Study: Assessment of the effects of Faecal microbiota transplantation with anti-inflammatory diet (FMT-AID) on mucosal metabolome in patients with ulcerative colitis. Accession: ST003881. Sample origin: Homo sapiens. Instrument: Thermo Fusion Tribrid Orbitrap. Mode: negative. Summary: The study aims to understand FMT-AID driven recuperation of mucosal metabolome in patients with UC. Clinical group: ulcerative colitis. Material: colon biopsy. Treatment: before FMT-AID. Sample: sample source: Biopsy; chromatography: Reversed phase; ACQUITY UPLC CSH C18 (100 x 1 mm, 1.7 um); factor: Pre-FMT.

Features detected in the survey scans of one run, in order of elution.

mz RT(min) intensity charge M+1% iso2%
159.8600 1.23 1.8e4 - - -
297.9187 1.23 1.6e4 - - -
168.9439 1.23 8.1e3 - - -
281.7904 1.23 7.7e3 - - -
208.9536 1.26 7.0e4 - - -
148.9800 1.26 4.2e4 - - -
89.0150 1.26 3.9e4 - - -
138.9332 1.26 3.8e4 - - -
164.8395 1.26 3.7e4 - - -
217.8834 1.26 3.4e4 - - -
241.7581 1.26 2.8e4 - - -
80.9167 1.26 2.2e4 - - -
78.9187 1.26 2.0e4 - - -
366.0577 1.26 1.4e4 - - -
254.9810 1.26 1.1e4 - - -
231.9677 1.26 9.2e3 - - -
188.0048 1.26 6.6e3 - - -
89.0331 1.29 3.6e4 - - -
325.0446 1.29 3.0e4 - - -
198.9247 1.29 2.1e4 - - -
173.5397 1.29 2.1e4 - - -
243.7555 1.29 1.8e4 - - -
200.9218 1.29 1.6e4 - - -
429.0282 1.29 1.5e4 - - -
251.8632 1.29 1.4e4 - - -
222.8423 1.29 1.4e4 - - -
127.8702 1.32 3.4e4 - - -
197.8135 1.32 3.4e4 - - -
210.9507 1.32 2.1e4 - - -
199.8103 1.32 1.7e4 - - -
122.8941 1.32 1.5e4 - - -
249.8661 1.32 1.4e4 - - -
80.9761 1.32 1.3e4 - - -
166.8367 1.32 9.3e3 - - -
287.9951 1.35 1.5e4 - - -
225.8286 1.35 1.2e4 - - -
318.9968 1.35 1.1e4 - - -
279.7933 1.35 7.6e3 - - -
174.8396 1.38 5.4e4 - - -
112.0403 1.38 5.1e4 - - -
197.8025 1.38 2.7e4 - - -
341.7935 1.38 1.3e4 - - -
554.1239 1.38 9.6e3 - - -
172.8425 1.41 5.3e4 - - -
206.8700 1.41 4.9e4 - - -
216.8989 1.41 4.4e4 - - -
212.8869 1.41 3.9e4 - - -
421.0057 1.41 3.3e4 - - -
176.8366 1.41 2.1e4 - - -
360.9983 1.41 2.1e4 - - -
398.9981 1.41 1.4e4 - - -
274.8576 1.41 1.1e4 - - -
439.0164 1.41 8.6e3 - - -
228.8519 1.41 7.7e3 - - -
273.0020 1.41 7.1e3 - - -
190.0180 1.44 3.8e4 - - -
89.0336 1.44 3.8e4 - - -
274.8874 1.44 3.4e4 - - -
216.9191 1.44 2.9e4 - - -
316.7073 1.44 2.5e4 - - -
306.0582 1.44 2.2e4 - - -
136.9176 1.44 1.9e4 - - -
318.7044 1.44 1.6e4 - - -
96.9715 1.44 1.6e4 - - -
218.8960 1.44 1.6e4 - - -
367.9273 1.44 1.4e4 - - -
198.8882 1.44 1.1e4 - - -
161.9136 1.44 8.4e3 - - -
172.0616 1.44 7.2e3 - - -
316.8540 1.44 7.1e3 - - -
164.9570 1.47 4.1e4 - - -
333.0943 1.47 2.9e4 - - -
195.8155 1.47 2.4e4 - - -
214.8840 1.47 2.3e4 - - -
199.7755 1.47 1.1e4 - - -
150.0230 1.47 1.0e4 - - -
114.0559 1.47 6.1e3 - - -
223.9181 1.50 4.5e4 - - -
197.8028 1.50 3.8e4 - - -
225.9152 1.50 1.3e4 - - -
293.9999 1.50 1.3e4 - - -
181.9472 1.50 1.1e4 - - -
248.0778 1.50 6.8e3 - - -
444.0330 1.53 5.1e4 - - -
157.0118 1.53 4.1e4 - - -
218.9825 1.53 2.9e4 - - -
231.9996 1.53 2.4e4 - - -
233.9470 1.53 2.3e4 - - -
195.8180 1.53 1.4e4 - - -
197.8151 1.53 1.4e4 - - -
226.9277 1.53 1.3e4 - - -
241.8922 1.53 1.1e4 - - -
383.1147 1.53 9.2e3 - - -
233.9966 1.53 8.0e3 - - -
197.8379 1.56 2.6e4 - - -
195.8406 1.56 2.1e4 - - -
199.8104 1.56 1.5e4 - - -
613.1408 1.56 1.4e4 - - -
204.9886 1.56 1.1e4 - - -
380.0035 1.56 1.0e4 - - -
273.9663 1.56 7.8e3 - - -
166.0179 1.59 3.8e4 - - -
239.7605 1.59 1.4e4 - - -
199.8354 1.59 1.3e4 - - -
229.0831 1.59 1.2e4 - - -
121.9439 1.59 1.1e4 - - -
148.0332 1.59 1.0e4 - - -
278.9064 1.59 6.4e3 - - -
197.9024 1.62 5.1e4 - - -
404.0148 1.62 5.0e4 - - -
104.9537 1.62 4.1e4 - - -
406.0119 1.62 1.6e4 - - -
241.7935 1.62 1.3e4 - - -
324.9118 1.62 1.2e4 - - -
428.0383 1.62 1.1e4 - - -
444.0236 1.62 9.7e3 - - -
200.9038 1.62 9.3e3 - - -
158.8466 1.62 9.3e3 - - -
342.1197 1.62 9.1e3 - - -
152.9863 1.62 8.9e3 - - -
307.9475 1.62 8.7e3 - - -
136.9323 1.62 7.2e3 - - -
125.0355 1.62 6.9e3 - - -
227.8945 1.65 3.6e4 - - -
238.0254 1.65 3.4e4 - - -
248.0542 1.65 2.0e4 - - -
295.9841 1.65 1.8e4 - - -
197.8402 1.65 1.7e4 - - -
256.9966 1.65 1.6e4 - - -
217.0831 1.65 1.6e4 - - -
140.9303 1.65 1.6e4 - - -
199.8995 1.65 1.5e4 - - -
347.0531 1.65 1.5e4 - - -
114.0195 1.65 1.4e4 - - -
300.0259 1.65 1.3e4 - - -
170.8708 1.65 1.3e4 - - -
176.8842 1.65 1.3e4 - - -
195.8428 1.65 1.3e4 - - -
340.9083 1.65 1.2e4 - - -
240.0225 1.65 1.2e4 - - -
469.7127 1.65 1.1e4 - - -
378.0965 1.65 1.0e4 - - -
160.8436 1.65 5.6e3 - - -
441.6815 1.67 8.9e4 - - -
443.6785 1.67 5.7e4 - - -
166.9243 1.67 4.8e4 - - -
437.6876 1.67 3.3e4 - - -
195.8059 1.67 2.7e4 - - -
199.0013 1.67 1.7e4 - - -
199.7995 1.67 1.7e4 - - -
232.9149 1.67 1.6e4 - - -
224.8831 1.67 1.3e4 - - -
199.7739 1.67 1.3e4 - - -
467.7158 1.67 1.2e4 - - -
206.9728 1.67 1.0e4 - - -
379.0830 1.67 9.9e3 - - -
172.8679 1.67 8.8e3 - - -
172.8713 1.67 7.8e3 - - -
316.8801 1.67 7.8e3 - - -
195.0431 1.67 7.7e3 - - -
168.9439 1.67 7.6e3 - - -
161.8423 1.67 7.3e3 - - -
190.8884 1.67 6.3e3 - - -
196.8115 1.70 9.0e4 - - -
144.8697 1.70 2.5e4 - - -
224.9799 1.70 2.5e4 - - -
177.8448 1.70 2.5e4 - - -
445.6755 1.70 2.4e4 - - -
133.0505 1.70 2.3e4 - - -
346.1259 1.70 2.1e4 - - -
189.8709 1.70 1.8e4 - - -
314.7103 1.70 1.5e4 - - -
266.9466 1.70 1.4e4 - - -
168.9490 1.70 1.2e4 - - -
201.8705 1.70 1.2e4 - - -
226.9769 1.70 1.1e4 - - -
156.0302 1.70 1.1e4 - - -
243.7906 1.70 1.0e4 - - -
128.8813 1.70 9.8e3 - - -
212.8571 1.70 9.4e3 - - -
471.7100 1.70 8.1e3 - - -
180.8758 1.70 7.8e3 - - -
223.9022 1.70 6.9e3 - - -
173.0400 1.70 6.5e3 - - -
217.8656 1.73 9.4e4 - - -
439.6845 1.73 8.3e4 - - -
203.7991 1.73 4.4e4 - - -
162.8423 1.73 3.7e4 - - -
187.8736 1.73 3.6e4 - - -
135.9019 1.73 2.7e4 - - -
152.8837 1.73 2.5e4 - - -
380.9876 1.73 2.5e4 - - -
146.8667 1.73 2.4e4 - - -
222.8860 1.73 2.3e4 - - -
199.8735 1.73 1.7e4 - - -
188.9076 1.73 1.5e4 - - -
166.8348 1.73 1.3e4 - - -
178.8788 1.73 1.1e4 - - -
295.7364 1.73 1.1e4 - - -
221.8251 1.73 9.0e3 - - -
